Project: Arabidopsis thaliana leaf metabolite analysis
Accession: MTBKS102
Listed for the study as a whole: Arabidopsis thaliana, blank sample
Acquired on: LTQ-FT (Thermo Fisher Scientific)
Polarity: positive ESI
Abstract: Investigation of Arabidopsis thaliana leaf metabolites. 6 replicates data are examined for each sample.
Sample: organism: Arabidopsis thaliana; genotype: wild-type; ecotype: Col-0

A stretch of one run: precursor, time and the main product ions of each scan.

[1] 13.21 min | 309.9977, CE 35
No.,Mass,Int.
1,281.971,1.000
2,267.912,0.599
3,246.065,0.593
4,244.057,0.333
5,245.092,0.245
6,204.065,0.231
7,247.080,0.157
8,202.041,0.134
9,280.994,0.130
10,283.104,0.129
11,267.178,0.092
12,209.185,0.080
13,268.941,0.078
14,208.130,0.068
15,174.952,0.062
16,210.145,0.059
17,177.142,0.055
18,203.240,0.050

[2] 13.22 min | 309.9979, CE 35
No.,Mass,Int.
1,281.982,1.000
2,267.947,0.638
3,246.083,0.636
4,244.025,0.313
5,204.027,0.246
6,245.075,0.211
7,247.067,0.208
8,280.977,0.133
9,283.080,0.120
10,202.021,0.119
11,209.169,0.091
12,266.993,0.087
13,177.130,0.063
14,269.050,0.060
15,210.162,0.056
16,203.089,0.056
17,175.132,0.055
18,208.172,0.054

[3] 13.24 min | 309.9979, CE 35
No.,Mass,Int.
1,282.020,1.000
2,246.044,0.662
3,267.802,0.651
4,244.028,0.413
5,281.224,0.215
6,204.020,0.206
7,245.064,0.173
8,247.024,0.148
9,202.006,0.138
10,283.000,0.105
11,209.143,0.101
12,280.027,0.069
13,208.125,0.068
14,269.012,0.065
15,176.959,0.057
16,175.017,0.055
17,265.969,0.048
18,211.182,0.045

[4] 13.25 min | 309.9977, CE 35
No.,Mass,Int.
1,282.036,1.000
2,246.066,0.643
3,267.960,0.606
4,243.994,0.405
5,247.031,0.189
6,281.095,0.186
7,245.049,0.186
8,204.094,0.175
9,283.071,0.139
10,202.023,0.130
11,209.161,0.109
12,267.060,0.101
13,279.996,0.076
14,266.022,0.060
15,269.007,0.054
16,210.150,0.054
17,177.141,0.054
18,175.156,0.051

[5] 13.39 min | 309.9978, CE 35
No.,Mass,Int.
1,281.998,1.000
2,246.050,0.667
3,267.921,0.565
4,244.057,0.430
5,245.052,0.228
6,281.170,0.218
7,204.019,0.204
8,247.143,0.195
9,202.076,0.162
10,283.097,0.110
11,209.123,0.105
12,279.949,0.102
13,267.121,0.100
14,208.085,0.077
15,177.110,0.072
16,265.891,0.072
17,268.952,0.061
18,175.006,0.060

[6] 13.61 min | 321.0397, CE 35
No.,Mass,Int.
1,274.973,1.000
2,191.123,0.457
3,216.976,0.354
4,260.906,0.326
5,302.990,0.260
6,245.012,0.212
7,302.183,0.112
8,276.072,0.087
9,288.924,0.077
10,300.995,0.063
11,205.040,0.045
12,163.087,0.041
13,303.983,0.039
14,242.984,0.038
15,218.027,0.032
16,245.963,0.029
17,262.128,0.025
18,192.120,0.023

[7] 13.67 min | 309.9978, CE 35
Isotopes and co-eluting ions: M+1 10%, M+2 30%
No.,Mass,Int.
1,282.003,1.000
2,246.120,0.624
3,267.974,0.624
4,244.029,0.396
5,245.042,0.228
6,204.108,0.205
7,247.157,0.183
8,201.966,0.152
9,279.981,0.137
10,280.999,0.127
11,283.098,0.117
12,209.119,0.110
13,267.036,0.089
14,208.091,0.083
15,266.087,0.064
16,177.158,0.059
17,211.122,0.055
18,269.019,0.055

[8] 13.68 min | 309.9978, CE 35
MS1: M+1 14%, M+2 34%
No.,Mass,Int.
1,281.991,1.000
2,267.919,0.675
3,246.072,0.646
4,244.034,0.365
5,245.069,0.243
6,203.999,0.219
7,247.174,0.200
8,281.189,0.199
9,202.035,0.161
10,283.038,0.113
11,267.065,0.103
12,209.121,0.096
13,268.939,0.095
14,280.070,0.071
15,177.053,0.070
16,207.995,0.058
17,210.114,0.058
18,203.124,0.056

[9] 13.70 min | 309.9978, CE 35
No.,Mass,Int.
1,281.991,1.000
2,267.942,0.667
3,246.057,0.640
4,244.086,0.388
5,281.238,0.257
6,245.075,0.247
7,203.989,0.245
8,247.061,0.170
9,283.083,0.139
10,202.025,0.122
11,279.958,0.110
12,267.080,0.099
13,209.129,0.093
14,177.130,0.064
15,208.024,0.056
16,175.108,0.052
17,211.116,0.050
18,266.003,0.046

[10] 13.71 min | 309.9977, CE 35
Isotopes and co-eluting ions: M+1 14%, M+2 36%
No.,Mass,Int.
1,281.989,1.000
2,246.075,0.610
3,267.930,0.591
4,244.012,0.354
5,203.992,0.196
6,245.107,0.176
7,281.025,0.140
8,201.997,0.122
9,247.110,0.121
10,283.109,0.098
11,209.144,0.092
12,208.059,0.079
13,266.953,0.068
14,177.080,0.065
15,210.091,0.060
16,279.997,0.052
17,211.112,0.044
18,175.172,0.044

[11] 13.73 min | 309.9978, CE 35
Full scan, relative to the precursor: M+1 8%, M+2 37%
No.,Mass,Int.
1,281.952,1.000
2,246.065,0.633
3,267.949,0.583
4,244.041,0.308
5,204.103,0.208
6,245.077,0.186
7,247.118,0.176
8,283.023,0.135
9,202.056,0.126
10,280.974,0.122
11,267.099,0.107
12,209.099,0.104
13,208.022,0.070
14,268.974,0.064
15,177.054,0.058
16,203.198,0.050
17,239.930,0.049
18,210.176,0.046

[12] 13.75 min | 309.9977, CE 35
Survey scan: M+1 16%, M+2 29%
No.,Mass,Int.
1,281.994,1.000
2,246.084,0.636
3,267.931,0.592
4,244.041,0.411
5,245.059,0.225
6,281.140,0.191
7,204.058,0.186
8,247.103,0.148
9,202.085,0.129
10,280.017,0.112
11,283.089,0.096
12,267.070,0.094
13,209.089,0.093
14,175.048,0.062
15,177.091,0.062
16,208.086,0.061
17,269.039,0.059
18,210.130,0.058

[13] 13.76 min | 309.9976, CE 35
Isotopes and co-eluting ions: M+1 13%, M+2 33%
No.,Mass,Int.
1,282.007,1.000
2,246.069,0.740
3,268.006,0.619
4,244.061,0.386
5,245.109,0.242
6,204.082,0.222
7,281.216,0.203
8,247.090,0.132
9,202.135,0.111
10,283.075,0.094
11,267.011,0.088
12,209.217,0.086
13,177.141,0.068
14,210.128,0.055
15,211.247,0.053
16,268.996,0.047
17,279.919,0.043
18,208.197,0.042

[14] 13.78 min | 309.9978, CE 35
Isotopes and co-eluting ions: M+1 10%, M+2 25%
No.,Mass,Int.
1,282.014,1.000
2,267.939,0.619
3,246.032,0.606
4,244.051,0.270
5,245.118,0.229
6,247.051,0.175
7,204.036,0.172
8,201.962,0.134
9,283.102,0.101
10,281.071,0.094
11,209.190,0.084
12,210.194,0.072
13,269.030,0.068
14,177.017,0.063
15,266.981,0.057
16,211.097,0.055
17,203.111,0.046
18,175.126,0.044

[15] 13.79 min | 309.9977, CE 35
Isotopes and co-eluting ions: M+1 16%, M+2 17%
No.,Mass,Int.
1,282.008,1.000
2,246.036,0.691
3,267.979,0.619
4,244.075,0.309
5,203.975,0.225
6,245.071,0.185
7,281.075,0.164
8,247.007,0.140
9,202.094,0.111
10,267.265,0.098
11,283.068,0.092
12,209.210,0.084
13,177.125,0.070
14,208.220,0.060
15,175.066,0.056
16,268.995,0.050
17,210.187,0.046
18,203.056,0.039

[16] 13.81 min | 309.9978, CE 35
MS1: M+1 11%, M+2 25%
No.,Mass,Int.
1,282.005,1.000
2,267.965,0.696
3,246.092,0.629
4,244.090,0.359
5,245.148,0.248
6,204.058,0.195
7,247.159,0.172
8,281.123,0.160
9,202.033,0.109
10,283.023,0.101
11,267.043,0.085
12,209.174,0.084
13,175.076,0.073
14,177.087,0.073
15,210.151,0.053
16,208.160,0.051
17,268.994,0.050
18,280.065,0.048

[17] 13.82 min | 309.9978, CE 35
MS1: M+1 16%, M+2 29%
No.,Mass,Int.
1,282.008,1.000
2,246.059,0.767
3,267.935,0.651
4,244.021,0.362
5,281.186,0.229
6,245.122,0.227
7,247.149,0.226
8,204.002,0.217
9,202.085,0.121
10,283.050,0.119
11,267.139,0.118
12,209.078,0.086
13,177.128,0.085
14,175.185,0.071
15,210.070,0.066
16,208.112,0.056
17,203.121,0.055
18,211.143,0.053

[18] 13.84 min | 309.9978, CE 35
No.,Mass,Int.
1,281.980,1.000
2,246.067,0.690
3,267.915,0.688
4,244.019,0.390
5,245.059,0.214
6,204.089,0.199
7,247.168,0.165
8,280.989,0.144
9,202.071,0.144
10,282.959,0.099
11,209.092,0.083
12,177.148,0.082
13,208.062,0.070
14,266.911,0.063
15,175.200,0.058
16,211.143,0.052
17,210.059,0.049
18,268.887,0.048

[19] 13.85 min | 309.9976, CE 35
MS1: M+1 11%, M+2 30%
No.,Mass,Int.
1,282.012,1.000
2,245.998,0.672
3,267.961,0.647
4,244.024,0.311
5,245.060,0.227
6,204.014,0.213
7,247.158,0.195
8,281.031,0.132
9,201.955,0.128
10,283.100,0.120
11,209.121,0.105
12,208.108,0.074
13,266.979,0.073
14,268.946,0.072
15,177.024,0.064
16,211.108,0.056
17,202.992,0.055
18,175.009,0.054

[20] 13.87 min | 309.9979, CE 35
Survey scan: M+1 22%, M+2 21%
No.,Mass,Int.
1,282.003,1.000
2,267.930,0.688
3,246.063,0.592
4,243.984,0.438
5,245.053,0.242
6,203.982,0.216
7,281.264,0.214
8,247.201,0.156
9,202.014,0.153
10,283.103,0.150
11,209.142,0.097
12,267.140,0.092
13,280.060,0.080
14,210.062,0.072
15,269.018,0.065
16,203.111,0.063
17,177.107,0.058
18,208.134,0.055

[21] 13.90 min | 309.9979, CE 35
No.,Mass,Int.
1,282.003,1.000
2,267.847,0.746
3,246.042,0.675
4,244.036,0.380
5,245.107,0.252
6,204.092,0.236
7,281.219,0.203
8,247.076,0.179
9,202.010,0.152
10,283.095,0.143
11,209.093,0.089
12,177.083,0.074
13,269.041,0.065
14,208.052,0.061
15,175.025,0.059
16,279.982,0.058
17,203.129,0.053
18,210.088,0.051

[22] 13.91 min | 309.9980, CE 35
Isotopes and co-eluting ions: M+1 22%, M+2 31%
No.,Mass,Int.
1,281.978,1.000
2,246.078,0.730
3,267.904,0.667
4,244.023,0.365
5,204.097,0.229
6,281.224,0.205
7,245.061,0.199
8,247.181,0.168
9,202.098,0.125
10,283.081,0.108
11,266.863,0.094
12,209.158,0.074
13,208.066,0.073
14,177.132,0.065
15,175.080,0.053
16,210.144,0.051
17,240.023,0.049
18,203.111,0.046

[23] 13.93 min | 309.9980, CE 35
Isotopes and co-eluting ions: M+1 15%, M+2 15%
No.,Mass,Int.
1,282.002,1.000
2,246.056,0.632
3,267.934,0.589
4,244.032,0.373
5,245.068,0.222
6,204.083,0.219
7,247.095,0.198
8,281.164,0.187
9,202.064,0.139
10,283.015,0.125
11,267.090,0.102
12,209.084,0.095
13,177.107,0.085
14,268.989,0.085
15,174.956,0.061
16,210.098,0.060
17,240.064,0.046
18,208.108,0.045

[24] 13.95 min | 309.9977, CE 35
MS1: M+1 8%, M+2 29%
No.,Mass,Int.
1,281.957,1.000
2,246.087,0.726
3,267.913,0.607
4,244.008,0.374
5,245.095,0.217
6,203.994,0.200
7,202.047,0.181
8,281.101,0.168
9,247.076,0.164
10,283.078,0.108
11,209.098,0.101
12,177.105,0.090
13,279.951,0.079
14,266.844,0.077
15,208.140,0.062
16,268.905,0.061
17,210.081,0.057
18,175.106,0.052

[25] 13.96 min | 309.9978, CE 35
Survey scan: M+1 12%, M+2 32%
No.,Mass,Int.
1,282.037,1.000
2,245.993,0.632
3,267.944,0.605
4,244.028,0.354
5,204.050,0.214
6,245.024,0.207
7,247.023,0.151
8,281.104,0.137
9,201.992,0.127
10,283.123,0.126
11,267.146,0.092
12,177.117,0.074
13,209.113,0.072
14,269.052,0.064
15,280.016,0.058
16,175.100,0.058
17,210.062,0.049
18,202.984,0.035

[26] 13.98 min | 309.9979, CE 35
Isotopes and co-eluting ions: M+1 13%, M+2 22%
No.,Mass,Int.
1,282.004,1.000
2,246.069,0.722
3,267.915,0.667
4,244.010,0.355
5,204.038,0.230
6,245.020,0.222
7,281.163,0.187
8,247.164,0.167
9,202.068,0.137
10,282.988,0.126
11,209.188,0.090
12,266.986,0.074
13,177.058,0.068
14,202.972,0.058
15,269.020,0.054
16,175.186,0.046
17,210.126,0.045
18,266.053,0.045

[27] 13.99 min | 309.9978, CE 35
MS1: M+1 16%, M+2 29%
No.,Mass,Int.
1,281.988,1.000
2,246.088,0.614
3,267.944,0.601
4,243.998,0.407
5,245.202,0.302
6,203.969,0.228
7,281.143,0.189
8,201.954,0.167
9,247.171,0.142
10,283.048,0.114
11,209.158,0.092
12,177.085,0.074
13,210.230,0.065
14,208.121,0.062
15,175.082,0.057
16,279.965,0.054
17,266.975,0.054
18,240.060,0.050

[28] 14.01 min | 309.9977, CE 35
No.,Mass,Int.
1,281.947,1.000
2,246.047,0.675
3,267.922,0.622
4,244.027,0.360
5,245.221,0.252
6,247.096,0.208
7,204.031,0.194
8,280.970,0.153
9,283.016,0.140
10,267.135,0.132
11,202.085,0.129
12,209.130,0.116
13,177.046,0.077
14,208.147,0.073
15,203.230,0.052
16,211.166,0.048
17,175.107,0.047
18,268.957,0.041

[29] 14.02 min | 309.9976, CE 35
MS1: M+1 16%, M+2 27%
No.,Mass,Int.
1,282.011,1.000
2,246.096,0.713
3,267.896,0.663
4,244.055,0.403
5,245.162,0.256
6,247.070,0.243
7,281.207,0.235
8,204.142,0.208
9,283.007,0.132
10,202.070,0.126
11,266.905,0.087
12,209.129,0.077
13,177.056,0.074
14,208.170,0.073
15,268.962,0.068
16,210.071,0.062
17,280.031,0.049
18,239.921,0.048

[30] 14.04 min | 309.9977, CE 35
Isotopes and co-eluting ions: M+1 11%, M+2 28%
No.,Mass,Int.
1,282.001,1.000
2,246.051,0.680
3,267.950,0.573
4,244.067,0.373
5,204.091,0.222
6,281.161,0.217
7,245.070,0.216
8,246.996,0.172
9,202.020,0.168
10,283.055,0.111
11,209.079,0.081
12,279.979,0.073
13,268.946,0.070
14,266.994,0.065
15,208.089,0.063
16,210.113,0.062
17,177.038,0.053
18,203.098,0.051

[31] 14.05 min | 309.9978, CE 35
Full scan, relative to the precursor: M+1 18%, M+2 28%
No.,Mass,Int.
1,281.992,1.000
2,267.935,0.750
3,246.061,0.746
4,244.060,0.378
5,204.032,0.220
6,245.127,0.219
7,281.210,0.217
8,247.141,0.192
9,202.067,0.132
10,267.083,0.108
11,282.985,0.106
12,209.122,0.095
13,177.109,0.076
14,208.044,0.073
15,268.996,0.065
16,279.969,0.064
17,175.123,0.056
18,203.149,0.055

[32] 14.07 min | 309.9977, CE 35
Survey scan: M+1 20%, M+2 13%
No.,Mass,Int.
1,281.966,1.000
2,246.064,0.696
3,267.923,0.673
4,244.041,0.330
5,204.099,0.240
6,245.055,0.190
7,247.182,0.163
8,202.032,0.150
9,280.932,0.139
10,283.068,0.130
11,267.089,0.106
12,209.058,0.079
13,279.974,0.068
14,177.075,0.065
15,208.100,0.056
16,175.029,0.048
17,240.029,0.047
18,268.975,0.047

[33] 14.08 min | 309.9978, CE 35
No.,Mass,Int.
1,281.995,1.000
2,246.014,0.741
3,267.947,0.566
4,244.051,0.403
5,204.017,0.222
6,245.024,0.219
7,281.202,0.217
8,247.051,0.175
9,202.035,0.161
10,283.038,0.134
11,267.138,0.122
12,209.103,0.117
13,279.929,0.090
14,176.999,0.086
15,208.097,0.073
16,265.882,0.062
17,210.132,0.059
18,269.031,0.057

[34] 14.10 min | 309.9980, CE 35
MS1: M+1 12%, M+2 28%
No.,Mass,Int.
1,282.008,1.000
2,246.043,0.636
3,267.956,0.614
4,244.036,0.385
5,244.994,0.211
6,203.955,0.208
7,247.042,0.152
8,281.170,0.146
9,283.114,0.135
10,202.003,0.135
11,209.173,0.103
12,279.990,0.096
13,267.059,0.074
14,177.140,0.074
15,266.035,0.057
16,211.140,0.053
17,208.099,0.051
18,175.112,0.051

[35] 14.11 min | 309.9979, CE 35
No.,Mass,Int.
1,282.021,1.000
2,246.023,0.648
3,267.964,0.631
4,244.057,0.341
5,245.078,0.224
6,204.014,0.195
7,247.019,0.178
8,202.079,0.147
9,283.132,0.115
10,281.003,0.091
11,209.073,0.082
12,266.937,0.071
13,208.080,0.070
14,269.031,0.061
15,177.064,0.056
16,203.141,0.052
17,209.996,0.047
18,280.180,0.043

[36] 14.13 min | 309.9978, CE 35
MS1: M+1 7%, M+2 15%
No.,Mass,Int.
1,281.966,1.000
2,246.070,0.633
3,267.853,0.584
4,244.071,0.369
5,204.041,0.215
6,245.044,0.214
7,247.087,0.181
8,280.981,0.148
9,209.062,0.112
10,202.036,0.110
11,283.076,0.107
12,268.993,0.077
13,266.876,0.059
14,177.119,0.052
15,208.085,0.050
16,210.053,0.049
17,202.996,0.045
18,175.185,0.045

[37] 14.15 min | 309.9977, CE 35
No.,Mass,Int.
1,282.016,1.000
2,246.082,0.697
3,267.914,0.670
4,244.036,0.327
5,245.089,0.260
6,204.003,0.218
7,281.233,0.170
8,202.064,0.162
9,247.060,0.153
10,283.125,0.104
11,267.106,0.101
12,209.112,0.097
13,176.827,0.088
14,174.939,0.066
15,280.107,0.057
16,208.156,0.056
17,268.992,0.056
18,203.168,0.043

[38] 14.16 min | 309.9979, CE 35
No.,Mass,Int.
1,282.017,1.000
2,267.954,0.653
3,246.013,0.641
4,244.099,0.361
5,203.990,0.228
6,245.080,0.188
7,281.231,0.185
8,247.074,0.172
9,283.105,0.115
10,202.016,0.114
11,209.162,0.088
12,177.145,0.080
13,267.039,0.071
14,208.138,0.067
15,268.979,0.063
16,280.089,0.060
17,175.145,0.049
18,202.951,0.040

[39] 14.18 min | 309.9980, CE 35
No.,Mass,Int.
1,282.003,1.000
2,267.920,0.668
3,246.068,0.590
4,244.064,0.337
5,245.157,0.267
6,204.027,0.222
7,247.092,0.168
8,281.002,0.132
9,283.072,0.126
10,202.046,0.123
11,175.109,0.071
12,209.091,0.065
13,177.096,0.064
14,210.072,0.064
15,211.149,0.057
16,268.945,0.056
17,208.138,0.053
18,266.911,0.046

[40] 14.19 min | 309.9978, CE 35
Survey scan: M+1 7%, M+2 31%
No.,Mass,Int.
1,282.000,1.000
2,246.038,0.583
3,268.039,0.493
4,244.034,0.324
5,204.072,0.213
6,245.083,0.212
7,247.025,0.198
8,281.269,0.152
9,202.022,0.118
10,209.153,0.115
11,267.259,0.109
12,283.026,0.090
13,177.072,0.075
14,240.009,0.052
15,208.098,0.050
16,174.996,0.048
17,269.056,0.045
18,210.113,0.043

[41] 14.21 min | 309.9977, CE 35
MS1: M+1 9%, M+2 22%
No.,Mass,Int.
1,281.939,1.000
2,246.052,0.614
3,267.860,0.483
4,244.046,0.311
5,203.984,0.206
6,245.050,0.200
7,247.067,0.170
8,202.014,0.140
9,283.107,0.094
10,280.996,0.093
11,209.036,0.080
12,267.022,0.075
13,177.134,0.068
14,208.051,0.055
15,211.154,0.044
16,269.033,0.043
17,203.032,0.040
18,265.992,0.040

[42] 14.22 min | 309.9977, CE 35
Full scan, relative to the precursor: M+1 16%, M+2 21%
No.,Mass,Int.
1,282.010,1.000
2,267.953,0.633
3,246.095,0.629
4,244.063,0.380
5,245.059,0.237
6,281.231,0.228
7,204.075,0.209
8,247.061,0.171
9,202.120,0.108
10,209.082,0.107
11,282.996,0.093
12,177.087,0.087
13,267.127,0.080
14,279.977,0.078
15,268.989,0.073
16,265.934,0.067
17,210.012,0.066
18,175.124,0.054

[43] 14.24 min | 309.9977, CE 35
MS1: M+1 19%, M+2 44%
No.,Mass,Int.
1,281.980,1.000
2,246.091,0.749
3,267.917,0.623
4,244.055,0.372
5,245.050,0.211
6,204.097,0.209
7,281.232,0.192
8,247.163,0.180
9,202.038,0.158
10,283.123,0.128
11,266.920,0.086
12,210.065,0.061
13,177.054,0.061
14,268.999,0.061
15,209.186,0.046
16,208.245,0.045
17,290.917,0.044
18,211.128,0.042

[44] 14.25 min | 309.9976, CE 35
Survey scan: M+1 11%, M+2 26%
No.,Mass,Int.
1,281.990,1.000
2,246.078,0.646
3,267.905,0.613
4,244.081,0.365
5,245.040,0.245
6,204.003,0.221
7,247.037,0.199
8,281.201,0.196
9,202.099,0.178
10,283.094,0.114
11,267.094,0.110
12,209.189,0.076
13,269.018,0.073
14,208.087,0.063
15,177.134,0.063
16,279.959,0.059
17,210.168,0.058
18,175.023,0.048

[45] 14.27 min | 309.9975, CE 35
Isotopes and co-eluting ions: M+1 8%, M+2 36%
No.,Mass,Int.
1,281.985,1.000
2,246.158,0.698
3,267.862,0.609
4,244.043,0.305
5,245.030,0.247
6,204.034,0.230
7,247.070,0.184
8,281.041,0.166
9,282.993,0.130
10,201.994,0.113
11,266.988,0.112
12,209.054,0.089
13,268.956,0.079
14,177.043,0.063
15,175.000,0.060
16,208.048,0.054
17,203.196,0.054
18,210.031,0.044

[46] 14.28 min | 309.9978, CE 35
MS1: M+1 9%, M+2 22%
No.,Mass,Int.
1,282.029,1.000
2,246.010,0.627
3,267.966,0.538
4,244.055,0.363
5,245.028,0.191
6,204.076,0.188
7,247.083,0.147
8,202.014,0.122
9,283.028,0.120
10,281.032,0.099
11,267.226,0.099
12,177.189,0.077
13,208.114,0.063
14,209.110,0.060
15,279.997,0.058
16,210.146,0.055
17,268.950,0.050
18,203.168,0.047

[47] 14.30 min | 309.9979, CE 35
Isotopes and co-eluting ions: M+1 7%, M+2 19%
No.,Mass,Int.
1,281.975,1.000
2,246.068,0.682
3,267.921,0.641
4,244.051,0.350
5,245.073,0.198
6,204.089,0.193
7,247.130,0.160
8,280.987,0.136
9,283.006,0.119
10,202.010,0.115
11,267.167,0.109
12,209.137,0.089
13,177.151,0.061
14,208.107,0.057
15,210.179,0.056
16,268.966,0.050
17,203.229,0.048
18,175.132,0.045

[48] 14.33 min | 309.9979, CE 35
No.,Mass,Int.
1,281.948,1.000
2,267.932,0.582
3,246.084,0.573
4,244.079,0.316
5,245.133,0.199
6,204.114,0.186
7,247.154,0.136
8,202.029,0.135
9,280.983,0.122
10,283.042,0.119
11,209.117,0.097
12,266.962,0.093
13,177.177,0.068
14,280.001,0.059
15,268.957,0.047
16,210.052,0.046
17,174.997,0.046
18,240.053,0.045

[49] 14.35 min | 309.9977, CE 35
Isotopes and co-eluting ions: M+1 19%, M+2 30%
No.,Mass,Int.
1,281.998,1.000
2,246.029,0.643
3,267.945,0.579
4,244.017,0.321
5,203.998,0.202
6,245.009,0.185
7,281.207,0.181
8,247.051,0.146
9,202.082,0.117
10,283.026,0.098
11,209.095,0.086
12,269.039,0.077
13,175.043,0.073
14,177.099,0.070
15,210.187,0.063
16,266.956,0.057
17,203.113,0.040
18,240.092,0.033

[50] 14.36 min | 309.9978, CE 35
No.,Mass,Int.
1,281.978,1.000
2,246.035,0.664
3,267.974,0.633
4,244.014,0.311
5,204.084,0.203
6,244.990,0.191
7,247.011,0.145
8,201.981,0.131
9,281.027,0.124
10,283.114,0.113
11,267.057,0.103
12,209.214,0.086
13,208.137,0.058
14,174.981,0.058
15,239.992,0.054
16,177.143,0.052
17,203.154,0.049
18,210.235,0.046

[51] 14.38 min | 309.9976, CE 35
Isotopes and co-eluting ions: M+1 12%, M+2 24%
No.,Mass,Int.
1,282.027,1.000
2,246.029,0.599
3,268.068,0.580
4,244.049,0.392
5,245.025,0.247
6,204.082,0.232
7,247.061,0.190
8,202.040,0.130
9,283.110,0.129
10,267.247,0.120
11,281.061,0.111
12,209.075,0.090
13,280.026,0.080
14,175.075,0.068
15,269.089,0.067
16,177.043,0.064
17,208.022,0.060
18,210.126,0.055

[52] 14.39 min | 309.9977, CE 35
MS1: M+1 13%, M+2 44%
No.,Mass,Int.
1,281.977,1.000
2,246.065,0.630
3,267.923,0.601
4,244.067,0.406
5,245.046,0.236
6,204.128,0.203
7,247.154,0.148
8,202.027,0.143
9,280.943,0.137
10,279.977,0.126
11,282.954,0.109
12,267.186,0.095
13,209.126,0.087
14,177.093,0.070
15,208.107,0.055
16,175.118,0.053
17,269.009,0.053
18,266.013,0.050

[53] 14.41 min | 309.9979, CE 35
No.,Mass,Int.
1,281.989,1.000
2,246.044,0.644
3,267.950,0.558
4,243.995,0.378
5,245.033,0.204
6,204.029,0.185
7,247.182,0.176
8,281.024,0.139
9,202.017,0.132
10,267.206,0.122
11,283.120,0.118
12,280.014,0.098
13,209.070,0.091
14,177.167,0.061
15,268.983,0.060
16,266.021,0.047
17,208.103,0.045
18,210.111,0.045

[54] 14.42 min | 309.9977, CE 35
No.,Mass,Int.
1,282.009,1.000
2,246.031,0.622
3,267.968,0.533
4,244.020,0.336
5,245.103,0.216
6,203.964,0.204
7,247.050,0.163
8,267.249,0.125
9,281.024,0.123
10,209.142,0.119
11,202.007,0.118
12,283.070,0.105
13,177.125,0.068
14,269.025,0.057
15,208.145,0.055
16,291.237,0.046
17,210.091,0.046
18,203.114,0.042

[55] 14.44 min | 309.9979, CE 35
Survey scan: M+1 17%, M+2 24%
No.,Mass,Int.
1,282.007,1.000
2,246.038,0.636
3,268.000,0.564
4,244.047,0.377
5,245.046,0.231
6,204.011,0.161
7,247.081,0.157
8,283.114,0.127
9,281.087,0.121
10,201.982,0.106
11,267.083,0.094
12,209.192,0.088
13,177.022,0.068
14,208.157,0.053
15,268.966,0.050
16,175.050,0.049
17,291.011,0.048
18,210.237,0.046

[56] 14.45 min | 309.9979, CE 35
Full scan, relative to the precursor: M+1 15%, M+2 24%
No.,Mass,Int.
1,281.993,1.000
2,267.913,0.712
3,246.077,0.658
4,244.092,0.364
5,245.071,0.234
6,281.236,0.219
7,204.045,0.212
8,247.071,0.157
9,283.023,0.143
10,202.033,0.116
11,266.882,0.099
12,177.038,0.081
13,209.111,0.074
14,269.047,0.059
15,203.164,0.055
16,210.157,0.047
17,208.124,0.044
18,175.122,0.042

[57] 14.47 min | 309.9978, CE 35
No.,Mass,Int.
1,282.059,1.000
2,246.066,0.622
3,267.968,0.564
4,244.051,0.350
5,245.073,0.241
6,204.055,0.226
7,247.060,0.181
8,281.135,0.142
9,201.996,0.132
10,209.142,0.095
11,283.009,0.095
12,267.018,0.070
13,208.126,0.064
14,175.057,0.062
15,269.062,0.057
16,177.105,0.056
17,279.968,0.054
18,210.135,0.043

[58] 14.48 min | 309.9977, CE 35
No.,Mass,Int.
1,281.950,1.000
2,246.043,0.652
3,267.944,0.569
4,244.076,0.439
5,245.080,0.212
6,204.083,0.182
7,247.084,0.157
8,202.034,0.156
9,280.979,0.146
10,283.054,0.134
11,267.112,0.109
12,279.972,0.094
13,209.132,0.091
14,177.148,0.060
15,269.041,0.056
16,208.132,0.054
17,240.062,0.050
18,175.063,0.046

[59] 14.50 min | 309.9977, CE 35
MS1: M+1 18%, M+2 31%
No.,Mass,Int.
1,282.018,1.000
2,246.033,0.667
3,268.033,0.657
4,244.038,0.358
5,203.969,0.271
6,245.076,0.231
7,247.018,0.193
8,281.211,0.188
9,283.111,0.157
10,209.186,0.116
11,202.018,0.111
12,266.914,0.085
13,177.131,0.079
14,208.080,0.069
15,269.114,0.047
16,175.101,0.046
17,210.182,0.046
18,203.234,0.037

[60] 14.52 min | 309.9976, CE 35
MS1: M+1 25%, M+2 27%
No.,Mass,Int.
1,281.972,1.000
2,246.098,0.638
3,267.924,0.573
4,244.036,0.355
5,204.005,0.234
6,245.086,0.201
7,247.083,0.149
8,202.035,0.141
9,280.965,0.138
10,282.999,0.126
11,267.128,0.106
12,209.225,0.081
13,177.074,0.071
14,208.062,0.066
15,269.037,0.051
16,291.018,0.050
17,210.152,0.046
18,211.129,0.044

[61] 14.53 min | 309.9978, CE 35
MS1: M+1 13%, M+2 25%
No.,Mass,Int.
1,281.984,1.000
2,267.885,0.644
3,246.068,0.622
4,244.103,0.380
5,203.989,0.250
6,245.109,0.213
7,281.235,0.198
8,247.202,0.197
9,202.089,0.132
10,282.992,0.099
11,267.034,0.083
12,208.044,0.080
13,279.944,0.072
14,209.077,0.071
15,177.048,0.070
16,268.941,0.066
17,210.115,0.042
18,175.170,0.040

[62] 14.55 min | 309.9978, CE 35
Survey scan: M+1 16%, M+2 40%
No.,Mass,Int.
1,282.004,1.000
2,246.044,0.696
3,267.945,0.630
4,244.036,0.368
5,245.057,0.212
6,204.020,0.208
7,202.048,0.173
8,247.081,0.170
9,281.140,0.169
10,283.099,0.109
11,177.061,0.092
12,209.230,0.090
13,208.148,0.072
14,267.013,0.069
15,268.993,0.068
16,203.199,0.057
17,210.192,0.054
18,175.017,0.050

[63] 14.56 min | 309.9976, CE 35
No.,Mass,Int.
1,281.976,1.000
2,246.065,0.729
3,267.900,0.603
4,244.062,0.377
5,245.082,0.231
6,204.120,0.213
7,247.088,0.155
8,280.960,0.124
9,283.062,0.123
10,202.059,0.123
11,209.170,0.109
12,177.034,0.096
13,279.990,0.096
14,266.970,0.073
15,208.119,0.059
16,268.916,0.056
17,210.073,0.044
18,265.918,0.043

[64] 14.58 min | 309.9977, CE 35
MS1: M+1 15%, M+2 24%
No.,Mass,Int.
1,282.005,1.000
2,268.001,0.659
3,246.019,0.629
4,244.021,0.344
5,245.042,0.211
6,204.004,0.205
7,247.115,0.180
8,202.000,0.163
9,281.052,0.158
10,283.018,0.125
11,267.088,0.100
12,209.151,0.073
13,280.040,0.068
14,174.929,0.068
15,210.179,0.066
16,268.919,0.061
17,208.137,0.061
18,177.116,0.052

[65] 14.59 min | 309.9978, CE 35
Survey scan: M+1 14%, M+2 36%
No.,Mass,Int.
1,282.030,1.000
2,246.022,0.667
3,267.954,0.647
4,244.023,0.328
5,203.984,0.205
6,245.045,0.199
7,247.064,0.149
8,281.039,0.119
9,201.989,0.116
10,283.073,0.107
11,209.118,0.088
12,269.038,0.082
13,177.115,0.062
14,266.984,0.058
15,266.054,0.053
16,208.180,0.053
17,203.034,0.050
18,174.973,0.044

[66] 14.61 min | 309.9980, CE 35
No.,Mass,Int.
1,282.043,1.000
2,267.954,0.660
3,246.038,0.596
4,244.008,0.374
5,281.283,0.304
6,203.992,0.232
7,245.044,0.224
8,247.052,0.164
9,202.012,0.159
10,283.014,0.144
11,177.085,0.104
12,268.947,0.090
13,209.070,0.087
14,267.117,0.085
15,208.080,0.067
16,210.046,0.066
17,211.183,0.059
18,280.087,0.057

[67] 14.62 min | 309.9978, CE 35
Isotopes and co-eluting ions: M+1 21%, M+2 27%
No.,Mass,Int.
1,281.984,1.000
2,268.021,0.612
3,246.033,0.567
4,244.062,0.348
5,244.994,0.198
6,247.089,0.195
7,204.113,0.160
8,202.048,0.110
9,280.980,0.103
10,283.047,0.099
11,209.112,0.091
12,266.978,0.072
13,177.074,0.063
14,268.956,0.052
15,210.242,0.049
16,208.102,0.049
17,175.066,0.048
18,279.993,0.040

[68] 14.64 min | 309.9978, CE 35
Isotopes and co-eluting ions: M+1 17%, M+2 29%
No.,Mass,Int.
1,282.001,1.000
2,246.046,0.628
3,267.932,0.596
4,244.031,0.300
5,245.074,0.229
6,204.055,0.226
7,247.015,0.214
8,281.229,0.165
9,202.065,0.150
10,282.995,0.119
11,267.114,0.105
12,209.164,0.093
13,177.035,0.072
14,208.080,0.048
15,280.005,0.046
16,210.051,0.045
17,174.951,0.044
18,269.032,0.042

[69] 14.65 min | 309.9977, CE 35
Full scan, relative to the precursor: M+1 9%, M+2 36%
No.,Mass,Int.
1,281.971,1.000
2,267.875,0.677
3,246.039,0.627
4,244.012,0.346
5,245.054,0.216
6,247.128,0.213
7,204.034,0.197
8,281.016,0.131
9,202.007,0.127
10,283.100,0.100
11,209.128,0.092
12,177.071,0.070
13,208.030,0.068
14,279.982,0.064
15,266.883,0.058
16,175.029,0.053
17,203.142,0.045
18,211.166,0.045

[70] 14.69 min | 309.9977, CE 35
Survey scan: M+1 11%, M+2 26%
No.,Mass,Int.
1,282.038,1.000
2,267.952,0.665
3,246.019,0.632
4,244.056,0.355
5,203.984,0.242
6,281.271,0.231
7,245.076,0.213
8,247.026,0.186
9,201.991,0.137
10,283.076,0.107
11,209.127,0.105
12,267.013,0.082
13,269.050,0.068
14,177.064,0.068
15,210.213,0.062
16,208.156,0.061
17,174.934,0.042
18,202.964,0.033

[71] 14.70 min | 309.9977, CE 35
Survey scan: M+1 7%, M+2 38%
No.,Mass,Int.
1,281.998,1.000
2,246.046,0.717
3,267.972,0.631
4,244.113,0.372
5,203.990,0.277
6,245.056,0.260
7,281.210,0.247
8,247.158,0.156
9,202.109,0.144
10,283.126,0.137
11,209.138,0.115
12,267.085,0.094
13,177.044,0.091
14,268.958,0.079
15,208.214,0.066
16,210.117,0.052
17,175.088,0.043
18,211.141,0.040

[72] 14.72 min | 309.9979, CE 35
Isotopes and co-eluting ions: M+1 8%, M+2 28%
No.,Mass,Int.
1,282.029,1.000
2,246.052,0.664
3,267.952,0.600
4,244.046,0.344
5,245.029,0.216
6,203.983,0.214
7,281.190,0.190
8,247.087,0.161
9,267.285,0.139
10,202.043,0.134
11,283.035,0.122
12,209.115,0.107
13,177.021,0.068
14,269.002,0.066
15,203.065,0.064
16,208.083,0.057
17,211.090,0.054
18,240.049,0.051

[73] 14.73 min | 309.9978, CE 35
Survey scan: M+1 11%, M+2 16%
No.,Mass,Int.
1,282.098,1.000
2,246.042,0.674
3,267.943,0.601
4,244.035,0.296
5,245.074,0.219
6,204.045,0.204
7,281.123,0.188
8,247.080,0.181
9,202.066,0.133
10,283.009,0.120
11,209.220,0.097
12,269.017,0.082
13,267.149,0.063
14,177.097,0.061
15,210.179,0.056
16,208.234,0.052
17,202.968,0.046
18,240.061,0.040

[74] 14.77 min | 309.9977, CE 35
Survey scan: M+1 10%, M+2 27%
No.,Mass,Int.
1,281.988,1.000
2,246.057,0.745
3,267.938,0.651
4,244.051,0.470
5,245.054,0.259
6,204.112,0.252
7,281.246,0.214
8,202.029,0.197
9,247.155,0.185
10,283.011,0.143
11,280.035,0.124
12,209.137,0.106
13,267.043,0.088
14,208.098,0.076
15,177.081,0.066
16,210.052,0.064
17,175.095,0.060
18,268.924,0.055
